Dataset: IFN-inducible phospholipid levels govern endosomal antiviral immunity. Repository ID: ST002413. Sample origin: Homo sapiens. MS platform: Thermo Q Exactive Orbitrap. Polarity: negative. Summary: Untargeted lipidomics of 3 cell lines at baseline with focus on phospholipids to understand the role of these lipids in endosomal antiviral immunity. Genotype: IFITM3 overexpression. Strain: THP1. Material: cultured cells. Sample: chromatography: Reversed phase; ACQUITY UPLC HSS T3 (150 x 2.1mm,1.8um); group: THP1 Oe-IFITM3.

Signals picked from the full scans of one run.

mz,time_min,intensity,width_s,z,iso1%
165.0667,9.39,6.2e3,23,-,-
223.0204,9.39,5.4e3,30,-,-
189.0169,9.39,4.7e3,15,-,-
600.2536,9.39,4.6e3,12,-,-
253.1818,9.41,6.1e3,46,-,-
473.3081,9.42,5.0e4,5,1,41
536.1684,9.42,2.3e4,106,-,-
536.3043,9.42,1.4e4,3,-,-
315.1825,9.42,7.9e3,28,-,-
325.3125,9.42,5.3e3,4,-,-
198.9043,9.42,5.0e3,18,-,-
559.3624,9.46,9.6e3,5,-,-
494.3626,9.46,7.3e3,8,-,-
477.3280,9.46,6.7e3,4,-,-
313.2400,9.46,4.8e3,8,-,-
237.8719,9.47,5.9e3,9,-,-
367.3598,9.47,5.3e3,9,-,-
417.2816,9.47,5.0e3,5,-,-
186.1580,9.47,4.8e3,16,-,-
230.1404,9.47,4.7e3,16,-,-
554.3852,9.48,3.7e4,7,1,31
568.4010,9.48,3.1e4,6,1,29
537.1692,9.48,1.0e4,82,-,-
875.5333,9.48,8.2e3,5,-,-
476.3271,9.48,6.6e3,15,-,-
295.1386,9.48,5.8e3,13,-,-
159.0661,9.48,5.4e3,25,-,-
521.3295,9.48,5.4e3,6,-,-
790.5993,9.48,4.7e3,5,-,-
596.1356,9.48,4.4e3,4,-,-
1280.0023,9.50,1.3e4,259,-,-
493.3665,9.50,8.9e3,19,-,-
474.3396,9.50,5.7e3,9,-,-
198.9419,9.50,4.4e3,5,-,-
313.1929,9.50,4.3e3,6,-,-
524.0955,9.51,4.9e3,11,-,-
288.9489,9.51,4.7e3,5,-,-
283.2738,9.51,4.4e3,5,-,-
180.9234,9.51,4.3e3,7,-,-
549.2949,9.52,2.7e4,6,1,28
546.3203,9.52,1.7e4,4,-,-
1180.0070,9.52,8.2e3,95,-,-
339.1904,9.52,4.7e3,5,-,-
255.1612,9.52,4.7e3,13,-,-
403.1969,9.52,4.3e3,5,-,-
634.2721,9.53,7.1e3,5,-,-
258.9017,9.53,4.7e3,6,-,-
517.2181,9.53,4.4e3,5,-,-
532.3044,9.54,1.9e4,5,-,-
522.2749,9.54,7.2e3,6,-,-
679.4056,9.54,5.0e3,16,-,-
207.1393,9.54,4.4e3,7,-,-
819.6427,9.54,4.3e3,7,-,-
311.2244,9.55,5.0e3,7,-,-
279.1647,9.55,4.6e3,7,-,-
557.2048,9.55,4.4e3,8,-,-
239.1296,9.57,7.0e3,60,-,-
325.3126,9.57,5.1e3,16,-,-
873.5187,9.58,1.1e4,6,1,72
355.3234,9.58,9.7e3,8,-,-
411.3497,9.58,7.8e3,4,-,-
651.3427,9.58,5.6e3,16,-,-
195.1391,9.58,4.9e3,29,-,-
211.0636,9.58,4.7e3,16,-,-
509.1496,9.59,1.1e4,73,-,-
849.5172,9.59,6.7e3,4,-,-
420.3248,9.59,5.7e3,9,-,-
473.2449,9.59,5.0e3,33,-,-
722.4586,9.59,5.0e3,13,-,-
155.1073,9.59,4.9e3,29,-,-
296.2609,9.59,4.8e3,13,-,-
639.1830,9.59,4.7e3,10,-,-
510.3305,9.60,1.0e4,4,-,-
493.3402,9.60,7.9e3,9,-,-
466.2617,9.60,6.0e3,4,-,-
702.6000,9.60,4.4e3,4,-,-
1479.9890,9.62,9.6e3,137,-,-
369.1745,9.62,8.0e3,8,-,-
847.6299,9.62,7.2e3,67,-,-
449.2718,9.62,6.6e3,10,-,-
220.9554,9.62,6.2e3,14,-,-
157.9005,9.62,5.8e3,54,-,-
192.1031,9.62,5.6e3,6,-,-
387.1161,9.62,5.1e3,5,-,-
435.3345,9.63,1.3e4,3,-,-
449.3501,9.63,1.3e4,4,-,-
541.3077,9.63,7.2e3,14,-,-
533.1939,9.63,4.9e3,8,-,-
466.3324,9.65,5.6e4,6,1,26
255.2471,9.65,9.4e3,15,-,-
656.1933,9.65,7.1e3,58,-,-
339.3281,9.65,5.8e3,12,-,-
445.2234,9.65,5.0e3,8,-,-
478.1512,9.65,4.9e3,8,-,-
303.2343,9.66,6.7e3,11,-,-
257.1769,9.66,6.0e3,32,-,-
265.0123,9.66,5.4e3,6,-,-
158.0819,9.66,4.4e3,7,-,-
395.2459,9.67,1.2e4,3,-,-
520.1791,9.67,7.3e3,31,-,-
